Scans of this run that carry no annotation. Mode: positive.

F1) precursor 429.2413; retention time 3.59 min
310.3101,999  429.2403,389
293.2823,145  275.2757,132
293.1913,41  359.0297,29
165.0913,23

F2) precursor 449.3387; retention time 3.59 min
59.0617,999  449.3375,348
429.2383,184  310.3141,97
429.3007,43  429.3825,43

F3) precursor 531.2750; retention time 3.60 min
531.2736,999  119.0848,483
133.0645,188  449.3402,167
397.1995,110  411.1795,75
307.1159,62  235.1446,48
261.1071,30  199.1125,29

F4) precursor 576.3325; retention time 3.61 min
531.2734,999  576.3323,413
119.0845,237  397.2014,111
133.0641,87  411.1817,48
263.1277,48  307.1188,42
559.4672,27  243.1015,24

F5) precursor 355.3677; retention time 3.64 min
332.2928,999  355.3679,256
310.3095,55  338.3404,42
338.2253,29  242.1115,29
332.1572,24

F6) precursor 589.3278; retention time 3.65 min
589.3240,999  59.0617,263
355.2603,113  355.1416,79
355.3701,65  332.2973,57
355.1070,54  355.3358,36
491.1344,32  355.2945,27

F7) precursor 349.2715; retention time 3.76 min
349.2706,999  327.0793,430
310.3093,138  312.3211,130
153.0711,68  251.0501,53
233.0365,49  332.2997,30
312.3601,29  312.3850,29

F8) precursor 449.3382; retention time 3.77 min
59.0617,999  449.3383,450
349.2707,199  349.3290,40
327.0782,34  350.9470,28
349.2334,26  349.2576,26

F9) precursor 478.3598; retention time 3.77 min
88.1126,999  449.3364,131
88.0768,24  460.3762,24
449.4027,21

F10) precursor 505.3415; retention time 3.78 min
478.3868,999  505.3416,213
449.3388,119  478.3554,105
59.0630,88  133.0647,65
478.4428,51  392.2938,37
391.2957,37  478.4613,31

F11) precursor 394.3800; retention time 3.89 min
59.0619,999  381.3867,471
151.0293,111  381.2979,87
149.0235,83  195.1200,83
394.3844,53  150.0336,46
374.3340,42  319.3117,38

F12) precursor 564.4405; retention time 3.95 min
564.4374,999  496.3719,165
496.3389,163  184.0721,65
414.2700,40  104.1069,39
453.3316,26  496.4235,24
478.3325,22  461.3642,21

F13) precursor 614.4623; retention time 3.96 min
614.4611,999  564.4388,489
177.0902,430  415.2361,72
555.1680,58  133.0638,46
555.3465,23  597.4761,20
496.3376,18  562.6213,14

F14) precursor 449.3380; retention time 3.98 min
413.2656,999  59.0623,354
449.3375,176  301.1404,59

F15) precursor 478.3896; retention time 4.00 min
88.1126,999  478.3873,460
435.1708,183  229.0013,146
436.1729,106  183.0409,61
88.0769,48  165.0299,34
230.0044,31  379.1094,26

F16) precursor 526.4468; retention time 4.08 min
88.1124,999  526.4428,980
497.3949,535  497.3415,354
415.2729,195  351.3234,148
327.2012,117  333.3195,96
327.2242,91  133.0884,83

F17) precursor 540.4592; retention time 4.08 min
526.4471,999  526.3701,398
526.4030,391  102.1260,257
497.3979,160  327.2050,130
523.4146,103  497.3365,100
509.4045,81  497.2763,80

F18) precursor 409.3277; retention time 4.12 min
149.0233,999  150.0265,576
392.2883,395  409.3275,188
167.0334,130  393.2927,103
168.0371,90  151.0276,80
280.1609,75  279.1614,50

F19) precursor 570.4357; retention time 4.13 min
177.0912,999  570.4401,882
392.2899,522  149.0234,461
409.3321,217  150.0274,202
133.0648,101  371.2038,100
167.0328,90  280.1609,69

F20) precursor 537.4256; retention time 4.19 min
537.4257,999  59.0626,319
451.2909,53  451.3183,37
504.1091,26  147.1115,21
477.3651,17  299.0621,17
435.3229,16  394.3153,15

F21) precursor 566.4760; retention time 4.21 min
566.4773,999  369.3511,670
537.4221,287  88.1128,239
479.3727,137  507.2525,56
484.3677,55  184.0738,51
419.3577,46  313.3080,44

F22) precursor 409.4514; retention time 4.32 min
409.4509,999  149.0226,728
392.2863,418  150.0255,379
167.0332,121  280.1612,69
168.0359,61  279.1584,43
336.3281,28  71.0867,24

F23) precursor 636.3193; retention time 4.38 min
619.2952,999  628.4552,721
589.2836,117  636.3235,106
569.3565,73  610.4459,60
177.0894,41  563.2369,36
374.2307,26  611.4289,26

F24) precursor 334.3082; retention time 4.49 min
324.3262,999  312.3258,345
334.3047,237  279.0905,42
324.2267,25  295.1906,22

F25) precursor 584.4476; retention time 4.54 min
360.3229,999  576.4645,879
352.2532,659  334.2398,636
177.0908,334  383.4004,266
559.4784,252  383.3272,239
338.3434,224  541.4324,128

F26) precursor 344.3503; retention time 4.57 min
344.3501,999  339.3453,946
322.3198,155  304.3084,136
327.0790,63  297.3356,35
321.3324,29  339.0916,20

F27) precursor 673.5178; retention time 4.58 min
673.5270,999  184.0727,617
394.3001,246  436.3146,242
436.3425,167  361.3275,90
391.2848,73  396.3958,59
338.3448,56  149.0217,54

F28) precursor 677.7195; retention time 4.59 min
339.3462,999  338.3424,502
340.3492,490  322.3189,104
321.3155,57  323.3207,53
304.3086,48  673.5305,27
303.3046,24  305.3124,23

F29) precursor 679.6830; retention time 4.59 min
339.3451,999  677.6836,587
340.3479,570  338.3424,480
322.3173,164  679.6913,114
304.3083,109  341.3507,109
323.3220,87  321.3156,84

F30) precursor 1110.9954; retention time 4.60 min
773.6448,999  436.3086,781
1110.9816,529  679.3636,244
339.3435,85  677.6833,79
340.3493,67  679.6882,52
454.3192,41  496.3675,38

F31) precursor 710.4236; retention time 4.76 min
710.4202,999  694.3965,148
679.3628,135  88.1126,131
89.1156,40  621.3053,28
579.5323,28  622.3208,11
509.1866,9  708.1584,8

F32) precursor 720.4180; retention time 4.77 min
710.4202,999  720.4145,658
621.3123,106  694.4046,49
100.1120,48  679.3625,37
579.5313,22  184.0750,22

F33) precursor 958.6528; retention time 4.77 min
621.3112,999  958.6453,387
565.2473,100  509.1862,79
720.4163,57  710.4188,26
335.1772,20  720.2809,20

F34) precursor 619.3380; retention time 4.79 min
594.4496,999  566.4594,168
184.0740,159  566.2493,144
510.1887,92  576.4433,69
565.2416,64  509.1844,57
397.3847,37  566.4903,33

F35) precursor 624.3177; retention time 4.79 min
624.3190,999  594.4506,421
568.2574,163  512.1966,133
511.1926,89  566.2462,79
567.2601,59  510.1864,58
566.4435,55  566.4711,54

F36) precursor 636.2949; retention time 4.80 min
624.3195,999  594.4473,258
512.1937,215  568.2584,167
511.1929,144  455.1219,81
224.0578,72  223.0517,66
510.1960,58  566.2560,58

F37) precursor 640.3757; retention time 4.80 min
623.3173,999  511.1936,181
567.2564,176  510.1909,97
509.1852,89  453.1230,48
621.3110,46  622.3149,44
566.2531,43  455.1302,35

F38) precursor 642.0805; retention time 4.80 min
623.3165,999  511.1917,700
510.1885,356  567.2538,303
625.3232,242  455.1300,222
454.1263,165  223.0525,107
224.0556,100  280.1177,84

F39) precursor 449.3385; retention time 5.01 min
59.0619,999  445.3664,639
449.3365,403  436.3420,244
403.3495,100  417.3692,96
385.3477,89  427.3541,72
428.3659,69  445.2411,42

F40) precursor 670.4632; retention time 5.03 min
590.4792,999  670.4678,988
352.2508,547  334.2431,445
625.4122,392  572.4747,188
366.2701,186  348.2562,144
458.4204,121  478.3880,106

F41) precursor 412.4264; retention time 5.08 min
352.3572,999  59.0626,525
412.4216,331  395.2705,162
352.3787,150  352.2378,76
117.0875,66  175.1324,40
87.0460,38  317.3216,36

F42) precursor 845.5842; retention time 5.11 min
845.5762,999  717.5550,839
184.0731,226  608.4628,58
219.1744,44  717.3213,29
688.3912,27  616.1820,26
179.1061,24  591.4866,21

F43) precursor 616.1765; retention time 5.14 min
616.1776,999  517.3528,181
557.1620,167  429.3326,23
614.2267,22  540.3817,20
492.4107,20  540.4315,18
540.2505,10  540.4604,10

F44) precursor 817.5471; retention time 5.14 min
675.5432,999  184.0731,525
817.5510,507  688.3963,275
632.3378,119  744.4568,116
219.1735,94  576.2730,91
163.1113,56  616.1769,46

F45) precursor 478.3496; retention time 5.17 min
458.4201,999  88.1120,443
325.3098,208  174.1483,84
418.1596,34  156.1387,24
440.4030,24

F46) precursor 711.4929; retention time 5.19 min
698.5281,999  639.4553,365
515.4628,226  711.4954,170
697.5239,134  638.4537,89
656.1706,67  514.4565,47
698.1904,27

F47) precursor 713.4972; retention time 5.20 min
713.4974,999  698.5243,324
711.4969,292  654.4263,168
639.4546,122  711.1592,55
184.0718,50  515.4600,48
697.5191,37  631.4531,28

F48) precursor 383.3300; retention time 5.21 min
383.3316,999  353.3618,620
353.2563,120  157.1006,53
353.1581,53  324.1935,51
127.0858,48  81.0762,32
142.1057,25  121.1062,23

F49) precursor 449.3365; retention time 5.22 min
59.0618,999  391.2839,990
149.0223,769  436.3459,690
449.3392,639  417.1606,130
279.1612,121  167.0343,100
209.0821,35  191.0704,22

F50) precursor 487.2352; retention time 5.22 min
417.1570,999  436.3434,727
449.3345,620  391.2809,410
487.2335,354  391.2953,151
149.0376,149  165.0280,137
209.0811,110  436.3741,96

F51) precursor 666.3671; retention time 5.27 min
621.3096,999  608.4643,718
666.3674,716  509.1843,144
604.4991,101  565.2447,92
453.1232,53  279.1133,44
590.4553,39  184.0735,39

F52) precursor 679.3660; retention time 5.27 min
679.3622,999  621.3094,492
666.3666,455  608.4665,232
59.0625,170  509.1945,71
619.1854,45  565.2404,40
590.4518,31  223.0504,26

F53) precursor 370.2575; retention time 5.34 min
279.0947,999  219.0574,616
149.0244,366  195.0188,274
237.0224,125  183.0346,122
264.2767,118  177.0505,96
279.1497,91  216.9731,80

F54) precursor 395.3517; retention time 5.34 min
395.3495,999  393.2960,131
150.0261,127  151.0276,116
393.2366,105  149.0233,103
168.0371,51  209.0745,38
262.2501,21  280.1622,11

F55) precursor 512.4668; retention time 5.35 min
512.4692,999  429.3658,177
165.0903,148  395.3532,115
429.2545,79  85.0305,52
327.2034,49  395.3823,25
429.3011,18  137.0962,15

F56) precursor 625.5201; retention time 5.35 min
512.4710,999  625.5194,869
512.4254,202  395.3571,179
339.2841,156  512.3384,60
429.3845,55  327.2019,46
510.8333,36  429.2470,33

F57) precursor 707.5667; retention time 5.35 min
707.5664,999  625.5222,519
512.4686,241  648.4920,162
524.5026,145  339.2885,98
395.3497,42  429.3742,27
616.1732,26  184.0769,25

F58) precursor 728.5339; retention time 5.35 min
707.5690,999  728.5256,722
184.0725,307  648.4881,283
625.5224,202  524.5056,156
512.4655,105  339.2866,56
621.3453,54  707.3907,50

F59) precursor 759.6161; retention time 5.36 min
701.5604,999  184.0725,754
728.5232,541  707.5656,308
648.5001,198  524.5018,136
625.5196,115  723.5149,47
707.5219,46  185.0763,45

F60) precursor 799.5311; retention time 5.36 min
799.5284,999  794.5303,723
701.5623,252  735.4568,167
759.5764,149  391.2834,83
392.2878,82  184.0715,67
728.5211,67  219.1753,63

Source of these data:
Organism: Mus musculus
Time: 10 months
Treatment: maternal control diet plus BPA
Material: plasma
Dataset: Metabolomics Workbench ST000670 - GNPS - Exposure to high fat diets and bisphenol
